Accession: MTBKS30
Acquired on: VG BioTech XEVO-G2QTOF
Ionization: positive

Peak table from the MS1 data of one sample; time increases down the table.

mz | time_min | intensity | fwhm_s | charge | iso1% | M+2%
135.047 | 2.72 | 3.2e2 | 1 | - | - | -
1117.244 | 2.72 | 3.1e2 | 1 | - | - | -
377.088 | 2.72 | 3.1e2 | 1 | - | - | -
157.050 | 2.73 | 4.0e2 | 0 | - | - | -
1114.200 | 2.73 | 3.7e2 | 2 | - | - | -
709.199 | 2.73 | 5.7e2 | 4 | - | - | -
747.149 | 2.73 | 4.3e2 | 1 | - | - | -
394.075 | 2.73 | 2.9e2 | 1 | - | - | -
448.188 | 2.73 | 4.3e2 | 1 | - | - | -
498.002 | 2.73 | 3.6e2 | 1 | - | - | -
551.626 | 2.73 | 3.1e2 | 2 | - | - | -
113.061 | 2.73 | 3.1e2 | 1 | - | - | -
354.084 | 2.74 | 3.6e2 | 1 | - | - | -
498.013 | 2.74 | 4.0e2 | 2 | - | - | -
447.113 | 2.74 | 5.2e2 | 1 | - | - | -
709.214 | 2.75 | 3.1e2 | 1 | - | - | -
709.182 | 2.75 | 3.0e2 | 1 | - | - | -
307.158 | 2.76 | 3.3e2 | 1 | - | - | -
408.015 | 2.76 | 2.9e2 | 2 | - | - | -
288.017 | 2.77 | 4.8e2 | 1 | - | - | -
181.046 | 2.77 | 4.4e2 | 1 | - | - | -
692.210 | 2.77 | 3.5e2 | 1 | - | - | -
692.179 | 2.77 | 3.7e2 | 1 | - | - | -
377.084 | 2.77 | 3.1e2 | 1 | - | - | -
179.034 | 2.78 | 3.4e2 | 1 | - | - | -
169.973 | 2.78 | 3.1e2 | 1 | - | - | -
186.956 | 2.78 | 2.8e2 | 2 | - | - | -
354.088 | 2.79 | 3.7e2 | 1 | - | - | -
202.950 | 2.79 | 2.8e2 | 3 | - | - | -
559.196 | 2.79 | 2.8e2 | 1 | - | - | -
162.055 | 2.80 | 5.3e2 | 2 | - | - | -
186.956 | 2.80 | 3.3e2 | 1 | - | - | -
206.097 | 2.81 | 4.1e2 | 1 | - | - | -
182.984 | 2.81 | 3.6e2 | 3 | - | - | -
171.994 | 2.81 | 3.0e2 | 2 | - | - | -
181.050 | 2.82 | 3.0e2 | 1 | - | - | -
154.990 | 2.83 | 3.5e2 | 1 | - | - | -
337.094 | 2.83 | 3.5e2 | 1 | - | - | -
341.089 | 2.84 | 5.0e2 | 1 | - | - | -
231.170 | 2.84 | 4.6e2 | 2 | - | - | -
182.987 | 2.84 | 2.9e2 | 2 | - | - | -
186.954 | 2.85 | 3.6e2 | 2 | - | - | -
341.083 | 2.85 | 4.6e2 | 2 | - | - | -
202.951 | 2.85 | 4.5e2 | 1 | - | - | -
709.194 | 2.85 | 3.0e2 | 1 | - | - | -
169.978 | 2.86 | 5.8e2 | 3 | - | - | -
393.060 | 2.86 | 3.5e2 | 1 | - | - | -
344.115 | 2.86 | 5.3e2 | 2 | - | - | -
141.958 | 2.86 | 3.0e2 | 1 | - | - | -
266.159 | 2.87 | 3.7e2 | 1 | - | - | -
202.948 | 2.88 | 4.2e2 | 1 | - | - | -
775.226 | 2.88 | 4.5e2 | 2 | - | - | -
146.059 | 2.89 | 3.2e2 | 3 | - | - | -
182.986 | 2.89 | 3.4e2 | 1 | - | - | -
177.056 | 2.89 | 3.4e2 | 2 | - | - | -
465.108 | 2.89 | 3.0e2 | 2 | - | - | -
171.993 | 2.90 | 2.9e2 | 2 | - | - | -
146.062 | 2.90 | 3.2e2 | 1 | - | - | -
517.126 | 2.91 | 5.1e2 | 1 | - | - | -
775.185 | 2.91 | 3.1e2 | 1 | - | - | -
465.098 | 2.92 | 5.5e2 | 1 | 1 | 16 | -
517.148 | 2.92 | 3.7e2 | 1 | - | - | -
691.184 | 2.92 | 6.9e2 | 3 | - | - | -
186.956 | 2.92 | 5.0e2 | 1 | - | - | -
515.115 | 2.92 | 3.0e2 | 1 | - | - | -
465.104 | 2.92 | 5.3e2 | 2 | - | - | -
355.099 | 2.92 | 3.2e2 | 1 | - | - | -
709.221 | 2.92 | 3.1e2 | 1 | - | - | -
517.135 | 2.93 | 5.5e2 | 1 | - | - | -
515.124 | 2.93 | 3.4e2 | 1 | - | - | -
627.154 | 2.93 | 6.1e2 | 2 | - | - | -
611.163 | 2.93 | 2.8e2 | 1 | - | - | -
691.192 | 2.94 | 5.9e2 | 1 | - | - | -
517.137 | 2.94 | 4.7e2 | 1 | 1 | 31 | -
515.113 | 2.95 | 3.4e2 | 2 | - | - | -
775.242 | 2.95 | 3.9e2 | 1 | - | - | -
517.124 | 2.95 | 4.3e2 | 1 | - | - | -
691.198 | 2.95 | 3.4e2 | 1 | - | - | -
182.985 | 2.95 | 3.2e2 | 2 | - | - | -
202.947 | 2.95 | 3.3e2 | 1 | - | - | -
775.213 | 2.96 | 5.8e2 | 1 | - | - | -
279.140 | 2.96 | 3.0e2 | 1 | - | - | -
691.173 | 2.97 | 3.6e2 | 1 | - | - | -
186.957 | 2.97 | 4.0e2 | 2 | - | - | -
130.966 | 2.98 | 6.7e2 | 1 | - | - | -
128.950 | 2.99 | 6.1e2 | 2 | - | - | -
202.951 | 2.99 | 3.7e2 | 2 | - | - | -
180.103 | 2.99 | 3.6e2 | 1 | - | - | -
773.225 | 2.99 | 6.7e2 | 1 | - | - | -
130.159 | 3.01 | 3.9e2 | 3 | - | - | -
111.019 | 3.02 | 4.0e2 | 2 | - | - | -
325.071 | 3.02 | 3.2e2 | 1 | - | - | -
171.993 | 3.02 | 3.1e2 | 1 | - | - | -
110.019 | 3.03 | 4.8e2 | 1 | - | - | -
612.159 | 3.03 | 6.5e2 | 1 | - | - | -
130.969 | 3.03 | 2.9e2 | 1 | - | - | -
595.181 | 3.03 | 3.4e2 | 1 | - | - | -
377.074 | 3.03 | 4.1e2 | 1 | - | - | -
169.976 | 3.03 | 3.4e2 | 2 | - | - | -
596.173 | 3.04 | 4.5e2 | 2 | 1 | 22 | -
287.055 | 3.04 | 3.6e2 | 1 | - | - | -
355.108 | 3.04 | 6.6e2 | 1 | 1 | 29 | -
760.206 | 3.04 | 3.9e2 | 1 | - | - | -
795.181 | 3.05 | 6.9e2 | 2 | - | - | -
919.290 | 3.05 | 4.0e2 | 1 | - | - | -
325.041 | 3.05 | 4.0e2 | 1 | - | - | -
339.109 | 3.05 | 7.4e2 | 3 | - | - | -
377.063 | 3.05 | 7.0e2 | 3 | 1 | 27 | -
612.157 | 3.05 | 6.3e2 | 1 | - | - | -
613.170 | 3.06 | 3.9e2 | 2 | - | - | -
356.103 | 3.06 | 3.4e2 | 2 | - | - | -
612.184 | 3.06 | 2.8e2 | 1 | 1 | 22 | -
175.147 | 3.07 | 4.2e2 | 1 | - | - | -
339.102 | 3.07 | 4.5e2 | 1 | - | - | -
182.986 | 3.07 | 4.2e2 | 4 | - | - | -
450.127 | 3.07 | 3.7e2 | 1 | - | - | -
325.050 | 3.07 | 2.8e2 | 1 | - | - | -
919.265 | 3.07 | 5.8e2 | 4 | - | - | -
287.054 | 3.07 | 3.5e2 | 1 | - | - | -
181.084 | 3.07 | 3.4e2 | 1 | - | - | -
919.283 | 3.08 | 4.5e2 | 3 | - | - | -
111.019 | 3.08 | 4.7e2 | 3 | - | - | -
165.051 | 3.09 | 4.9e2 | 1 | - | - | -
186.956 | 3.09 | 4.2e2 | 1 | - | - | -
393.059 | 3.09 | 4.7e2 | 3 | - | - | -
175.151 | 3.10 | 3.1e2 | 1 | - | - | -
449.120 | 3.10 | 3.5e2 | 1 | - | - | -
169.977 | 3.11 | 5.5e2 | 3 | - | - | -
127.078 | 3.11 | 2.9e2 | 1 | - | - | -
130.969 | 3.11 | 4.0e2 | 3 | - | - | -
612.157 | 3.12 | 4.3e2 | 1 | - | - | -
919.264 | 3.12 | 3.0e2 | 1 | - | - | -
148.046 | 3.12 | 2.8e2 | 0 | - | - | -
355.116 | 3.13 | 3.7e2 | 2 | - | - | -
919.279 | 3.15 | 6.7e2 | 3 | - | - | -
595.183 | 3.16 | 4.4e2 | 1 | - | - | -
596.158 | 3.16 | 2.8e2 | 2 | - | - | -
919.267 | 3.16 | 6.1e2 | 1 | 1 | 48 | -
596.176 | 3.16 | 2.8e2 | 2 | - | - | -
920.288 | 3.17 | 2.9e2 | 2 | - | - | -
795.174 | 3.18 | 3.6e2 | 1 | - | - | -
919.263 | 3.18 | 2.8e2 | 1 | - | - | -
612.173 | 3.18 | 3.7e2 | 0 | - | - | -
407.070 | 3.20 | 4.4e2 | 1 | - | - | -
515.120 | 3.20 | 2.8e2 | 0 | - | - | -
407.080 | 3.20 | 5.7e2 | 1 | - | - | -
130.961 | 3.21 | 3.5e2 | 1 | - | - | -
158.003 | 3.21 | 3.3e2 | 2 | - | - | -
369.104 | 3.21 | 4.3e2 | 1 | - | - | -
408.079 | 3.22 | 3.7e2 | 0 | - | - | -
145.030 | 3.22 | 3.6e2 | 1 | - | - | -
368.109 | 3.22 | 4.6e2 | 3 | - | - | -
195.059 | 3.22 | 4.4e2 | 1 | 1 | 16 | -
186.955 | 3.22 | 3.9e2 | 1 | - | - | -
369.121 | 3.24 | 4.4e2 | 1 | - | - | -
758.216 | 3.24 | 3.8e2 | 1 | - | - | -
368.113 | 3.25 | 3.2e2 | 1 | - | - | -
169.977 | 3.25 | 3.9e2 | 5 | - | - | -
171.991 | 3.26 | 3.0e2 | 3 | - | - | -
441.126 | 3.26 | 4.2e2 | 2 | - | - | -
128.947 | 3.26 | 3.0e2 | 1 | - | - | -
441.113 | 3.26 | 6.5e2 | 1 | - | - | -
127.075 | 3.27 | 3.5e2 | 5 | - | - | -
171.994 | 3.27 | 2.9e2 | 1 | - | - | -
420.187 | 3.27 | 5.7e2 | 2 | - | - | -
169.977 | 3.27 | 4.1e2 | 2 | - | - | -
441.109 | 3.28 | 4.5e2 | 1 | - | - | -
757.229 | 3.28 | 5.3e2 | 1 | - | - | -
186.958 | 3.28 | 3.5e2 | 3 | - | - | -
128.950 | 3.28 | 5.3e2 | 1 | - | - | -
186.954 | 3.28 | 3.8e2 | 2 | - | - | -
325.139 | 3.29 | 4.0e2 | 1 | - | - | -
757.215 | 3.29 | 3.6e2 | 1 | - | - | -
202.953 | 3.29 | 2.8e2 | 1 | - | - | -
182.080 | 3.30 | 3.0e2 | 1 | - | - | -
171.992 | 3.31 | 3.2e2 | 2 | - | - | -
373.083 | 3.32 | 4.7e2 | 1 | - | - | -
169.972 | 3.32 | 2.9e2 | 1 | - | - | -
391.066 | 3.32 | 2.8e2 | 1 | - | - | -
111.022 | 3.32 | 4.3e2 | 1 | - | - | -
195.069 | 3.32 | 3.5e2 | 1 | - | - | -
391.091 | 3.33 | 4.3e2 | 1 | - | - | -
375.074 | 3.33 | 5.6e2 | 1 | - | - | -
408.187 | 3.33 | 3.4e2 | 1 | - | - | -
175.065 | 3.33 | 3.0e2 | 1 | - | - | -
757.212 | 3.34 | 2.8e2 | 3 | - | - | -
157.051 | 3.35 | 6.5e2 | 1 | - | - | -
129.055 | 3.35 | 3.0e2 | 1 | - | - | -
225.080 | 3.35 | 3.0e2 | 1 | - | - | -
395.077 | 3.35 | 2.9e2 | 1 | - | - | -
171.020 | 3.35 | 6.8e2 | 3 | - | - | -
169.975 | 3.35 | 4.2e2 | 1 | - | - | -
171.142 | 3.35 | 3.1e2 | 1 | - | - | -
375.067 | 3.35 | 6.5e2 | 1 | - | - | -
157.049 | 3.35 | 4.2e2 | 2 | - | - | -
374.073 | 3.35 | 5.1e2 | 2 | - | - | -
153.128 | 3.36 | 3.3e2 | 1 | - | - | -
197.120 | 3.36 | 4.0e2 | 1 | - | - | -
175.148 | 3.36 | 5.0e2 | 4 | - | - | -
191.148 | 3.36 | 3.1e2 | 1 | - | - | -
195.062 | 3.37 | 4.4e2 | 1 | - | - | -
391.082 | 3.37 | 3.0e2 | 1 | - | - | -
173.134 | 3.37 | 3.1e2 | 1 | - | - | -
167.108 | 3.37 | 2.9e2 | 2 | - | - | -
191.143 | 3.39 | 4.9e2 | 1 | - | - | -
227.164 | 3.39 | 3.4e2 | 3 | - | - | -
173.133 | 3.39 | 2.9e2 | 1 | - | - | -
373.073 | 3.39 | 3.8e2 | 1 | - | - | -
128.955 | 3.39 | 3.4e2 | 1 | - | - | -
186.955 | 3.39 | 4.6e2 | 4 | - | - | -
191.141 | 3.40 | 3.8e2 | 2 | - | - | -
182.985 | 3.40 | 3.3e2 | 3 | - | - | -
171.994 | 3.40 | 3.0e2 | 4 | - | - | -
225.077 | 3.40 | 6.1e2 | 1 | - | - | -
167.142 | 3.40 | 3.3e2 | 1 | - | - | -
427.175 | 3.41 | 5.4e2 | 3 | - | - | -
186.959 | 3.41 | 5.1e2 | 1 | - | - | -
425.089 | 3.42 | 4.6e2 | 2 | - | - | -
225.075 | 3.43 | 5.7e2 | 1 | - | - | -
141.956 | 3.43 | 2.8e2 | 2 | - | - | -
112.018 | 3.44 | 2.8e2 | 1 | - | - | -
147.044 | 3.44 | 3.3e2 | 1 | - | - | -
240.160 | 3.44 | 5.4e2 | 1 | 1 | 18 | -
186.956 | 3.44 | 4.0e2 | 1 | - | - | -
169.978 | 3.45 | 4.9e2 | 1 | - | - | -
177.054 | 3.45 | 4.8e2 | 2 | - | - | -
330.192 | 3.45 | 3.1e2 | 2 | - | - | -
202.951 | 3.45 | 3.8e2 | 1 | - | - | -
128.951 | 3.45 | 4.5e2 | 5 | - | - | -
199.985 | 3.45 | 3.4e2 | 1 | - | - | -
154.990 | 3.46 | 3.0e2 | 2 | - | - | -
208.148 | 3.46 | 2.9e2 | 1 | - | - | -
189.126 | 3.46 | 4.6e2 | 1 | - | - | -
186.959 | 3.47 | 3.8e2 | 1 | - | - | -
387.204 | 3.47 | 3.2e2 | 3 | - | - | -
425.157 | 3.47 | 4.4e2 | 2 | - | - | -
233.086 | 3.47 | 4.0e2 | 1 | - | - | -
209.153 | 3.47 | 3.1e2 | 2 | - | - | -
149.095 | 3.48 | 4.7e2 | 1 | - | - | -
189.129 | 3.48 | 3.9e2 | 1 | - | - | -
330.189 | 3.48 | 2.9e2 | 1 | - | - | -
137.097 | 3.49 | 4.0e2 | 3 | - | - | -
387.196 | 3.49 | 2.8e2 | 1 | - | - | -
225.149 | 3.50 | 3.7e2 | 1 | - | - | -
111.020 | 3.50 | 5.5e2 | 8 | - | - | -
163.036 | 3.50 | 3.2e2 | 1 | - | - | -
189.123 | 3.50 | 2.9e2 | 2 | - | - | -
215.076 | 3.50 | 3.8e2 | 1 | - | - | -
137.094 | 3.51 | 5.1e2 | 1 | - | - | -
186.960 | 3.51 | 3.2e2 | 0 | - | - | -
207.142 | 3.51 | 6.3e2 | 1 | - | - | -
207.132 | 3.51 | 4.7e2 | 1 | - | - | -
128.950 | 3.51 | 4.5e2 | 2 | - | - | -
169.977 | 3.51 | 4.2e2 | 1 | - | - | -
425.161 | 3.51 | 3.0e2 | 1 | - | - | -
215.072 | 3.52 | 3.5e2 | 1 | - | - | -
147.045 | 3.52 | 4.3e2 | 1 | - | - | -
197.115 | 3.53 | 5.0e2 | 1 | - | - | -
197.119 | 3.53 | 4.2e2 | 1 | - | - | -
233.086 | 3.54 | 5.4e2 | 1 | - | - | -
128.953 | 3.56 | 5.3e2 | 1 | - | - | -
130.968 | 3.56 | 5.2e2 | 1 | - | - | -
163.040 | 3.56 | 5.0e2 | 1 | - | - | -
169.979 | 3.57 | 4.0e2 | 3 | - | - | -
163.037 | 3.57 | 4.1e2 | 1 | - | - | -
169.975 | 3.57 | 3.5e2 | 1 | - | - | -
186.955 | 3.58 | 4.4e2 | 3 | - | - | -
110.020 | 3.58 | 5.1e2 | 2 | - | - | -
199.989 | 3.58 | 3.1e2 | 1 | - | - | -
177.055 | 3.59 | 2.9e2 | 1 | - | - | -
169.976 | 3.60 | 4.3e2 | 2 | - | - | -
111.019 | 3.60 | 5.4e2 | 2 | - | - | -
377.125 | 3.62 | 6.2e2 | 1 | - | - | -
199.989 | 3.62 | 2.8e2 | 1 | - | - | -
186.958 | 3.62 | 4.7e2 | 1 | - | - | -
130.966 | 3.63 | 5.7e2 | 6 | - | - | -
325.070 | 3.63 | 3.1e2 | 1 | - | - | -
182.984 | 3.63 | 3.3e2 | 5 | - | - | -
384.230 | 3.64 | 3.6e2 | 1 | 1 | 34 | -
356.195 | 3.64 | 3.1e2 | 3 | - | - | -
361.148 | 3.64 | 3.0e2 | 1 | - | - | -
517.128 | 3.64 | 4.0e2 | 3 | - | - | -
154.992 | 3.64 | 3.1e2 | 3 | - | - | -
235.177 | 3.64 | 5.2e2 | 2 | - | - | -
128.951 | 3.64 | 5.4e2 | 7 | - | - | -
443.301 | 3.67 | 3.4e2 | 2 | - | - | -
343.087 | 3.67 | 5.4e2 | 2 | - | - | -
177.053 | 3.67 | 4.6e2 | 2 | - | - | -
373.069 | 3.67 | 4.2e2 | 2 | - | - | -
333.193 | 3.68 | 2.9e2 | 1 | - | - | -
177.059 | 3.69 | 3.0e2 | 1 | - | - | -
128.951 | 3.69 | 3.6e2 | 2 | - | - | -
343.083 | 3.69 | 4.0e2 | 5 | - | - | -
186.956 | 3.70 | 3.2e2 | 5 | - | - | -
171.994 | 3.70 | 2.9e2 | 4 | - | - | -
373.067 | 3.71 | 4.1e2 | 1 | - | - | -
110.020 | 3.71 | 5.1e2 | 2 | - | - | -
455.134 | 3.72 | 5.6e2 | 1 | - | - | -
130.969 | 3.72 | 3.6e2 | 1 | - | - | -
130.965 | 3.72 | 6.6e2 | 1 | - | - | -
209.154 | 3.73 | 7.4e2 | 2 | - | - | -
186.956 | 3.73 | 5.1e2 | 0 | - | - | -
169.977 | 3.73 | 4.8e2 | 6 | - | - | -
191.143 | 3.73 | 3.5e2 | 2 | - | - | -
224.168 | 3.74 | 3.5e2 | 1 | - | - | -
129.091 | 3.74 | 2.8e2 | 1 | - | - | -
934.280 | 3.74 | 3.4e2 | 2 | - | - | -
171.992 | 3.74 | 2.9e2 | 5 | - | - | -
933.265 | 3.75 | 6.6e2 | 2 | 1 | 46 | -
163.039 | 3.75 | 4.0e2 | 1 | - | - | -
163.038 | 3.77 | 3.7e2 | 2 | - | - | -
137.097 | 3.77 | 3.1e2 | 1 | - | - | -
365.133 | 3.77 | 3.2e2 | 1 | - | - | -
448.107 | 3.78 | 3.5e2 | 2 | - | - | -
137.095 | 3.78 | 3.4e2 | 3 | - | - | -
449.102 | 3.78 | 2.8e2 | 1 | - | - | -
164.071 | 3.78 | 5.0e2 | 0 | - | - | -
225.167 | 3.78 | 3.0e2 | 1 | - | - | -
433.161 | 3.79 | 5.9e2 | 1 | - | - | -
448.095 | 3.79 | 3.0e2 | 1 | - | - | -
112.017 | 3.79 | 3.0e2 | 1 | - | - | -
933.286 | 3.79 | 2.8e2 | 1 | - | - | -
163.042 | 3.79 | 3.7e2 | 1 | - | - | -
171.991 | 3.80 | 2.8e2 | 1 | - | - | -
186.957 | 3.81 | 5.0e2 | 8 | - | - | -
128.950 | 3.81 | 4.6e2 | 5 | - | - | -
169.977 | 3.82 | 5.3e2 | 5 | - | - | -
197.115 | 3.82 | 5.3e2 | 2 | 1 | 20 | -
182.987 | 3.83 | 2.8e2 | 1 | - | - | -
197.117 | 3.84 | 3.8e2 | 1 | - | - | -
111.020 | 3.84 | 6.6e2 | 4 | - | - | -
567.175 | 3.84 | 2.8e2 | 1 | - | - | -
130.966 | 3.85 | 5.7e2 | 8 | - | - | -
112.018 | 3.85 | 4.9e2 | 2 | - | - | -
365.132 | 3.86 | 4.9e2 | 1 | - | - | -
153.128 | 3.86 | 3.3e2 | 1 | - | - | -
648.216 | 3.86 | 3.0e2 | 3 | - | - | -
365.135 | 3.87 | 5.7e2 | 1 | - | - | -
169.977 | 3.87 | 4.8e2 | 4 | - | - | -
304.045 | 3.88 | 2.8e2 | 1 | - | - | -
123.080 | 3.88 | 4.1e2 | 3 | - | - | -
233.120 | 3.88 | 3.2e2 | 1 | - | - | -
175.073 | 3.88 | 2.9e2 | 2 | - | - | -
225.149 | 3.88 | 5.5e2 | 2 | - | - | -
207.137 | 3.88 | 4.7e2 | 2 | - | - | -
130.968 | 3.88 | 4.4e2 | 1 | - | - | -
123.077 | 3.89 | 3.0e2 | 1 | - | - | -
123.084 | 3.89 | 4.0e2 | 1 | - | - | -
630.128 | 3.90 | 3.1e2 | 1 | - | - | -
519.013 | 3.90 | 3.1e2 | 1 | - | - | -
450.104 | 3.90 | 3.0e2 | 1 | - | - | -
518.017 | 3.90 | 2.9e2 | 1 | - | - | -
649.118 | 3.90 | 6.4e2 | 2 | - | - | -
630.138 | 3.91 | 4.7e2 | 1 | - | - | -
665.079 | 3.91 | 3.1e2 | 1 | - | - | -
302.040 | 3.91 | 3.5e2 | 1 | - | - | -
129.055 | 3.91 | 3.1e2 | 3 | - | - | -
1274.231 | 3.91 | 3.2e2 | 1 | - | - | -
325.059 | 3.91 | 6.0e2 | 3 | 2 | 37 | -
305.061 | 3.91 | 6.4e2 | 1 | - | - | -
1221.321 | 3.91 | 4.4e2 | 1 | - | - | -
664.071 | 3.92 | 3.6e2 | 1 | - | - | -
1221.301 | 3.92 | 3.4e2 | 1 | - | - | -
1275.220 | 3.92 | 3.1e2 | 1 | - | - | -
467.095 | 3.92 | 3.1e2 | 1 | - | - | -
301.047 | 3.93 | 3.1e2 | 1 | - | - | -
614.151 | 3.93 | 2.8e2 | 1 | - | - | -
649.129 | 3.93 | 5.1e2 | 2 | - | - | -
325.055 | 3.93 | 5.1e2 | 1 | - | - | -
649.110 | 3.93 | 5.1e2 | 1 | 1 | 45 | -
163.132 | 3.93 | 4.0e2 | 0 | - | - | -
614.165 | 3.94 | 3.5e2 | 1 | - | - | -
370.246 | 3.95 | 2.8e2 | 1 | - | - | -
363.140 | 3.96 | 4.7e2 | 1 | - | - | -
112.018 | 3.96 | 3.1e2 | 2 | - | - | -
613.177 | 3.97 | 4.6e2 | 1 | - | - | -
169.976 | 3.98 | 4.5e2 | 1 | - | - | -
252.086 | 3.98 | 3.4e2 | 1 | - | - | -
466.112 | 3.98 | 2.8e2 | 1 | - | - | -
206.082 | 3.99 | 7.0e2 | 3 | - | - | -
169.973 | 4.00 | 4.6e2 | 1 | - | - | -
252.087 | 4.00 | 3.7e2 | 1 | - | - | -
110.021 | 4.00 | 3.3e2 | 3 | - | - | -
465.095 | 4.00 | 4.1e2 | 1 | - | - | -
186.957 | 4.00 | 3.8e2 | 4 | - | - | -
128.951 | 4.01 | 4.0e2 | 5 | - | - | -
465.107 | 4.03 | 3.2e2 | 1 | - | - | -
186.953 | 4.03 | 3.7e2 | 2 | - | - | -
611.163 | 4.04 | 5.6e2 | 1 | - | - | -
111.023 | 4.06 | 3.2e2 | 1 | - | - | -
128.950 | 4.06 | 4.4e2 | 2 | - | - | -
186.955 | 4.06 | 3.5e2 | 2 | - | - | -
465.097 | 4.07 | 5.0e2 | 1 | - | - | -
465.110 | 4.07 | 3.6e2 | 1 | - | - | -
110.019 | 4.08 | 4.0e2 | 2 | - | - | -
112.018 | 4.08 | 3.1e2 | 4 | - | - | -
317.058 | 4.08 | 4.6e2 | 1 | 2 | 39 | -
433.115 | 4.09 | 4.8e2 | 2 | - | - | -
451.130 | 4.10 | 2.8e2 | 1 | - | - | -
303.039 | 4.10 | 4.4e2 | 1 | - | - | -
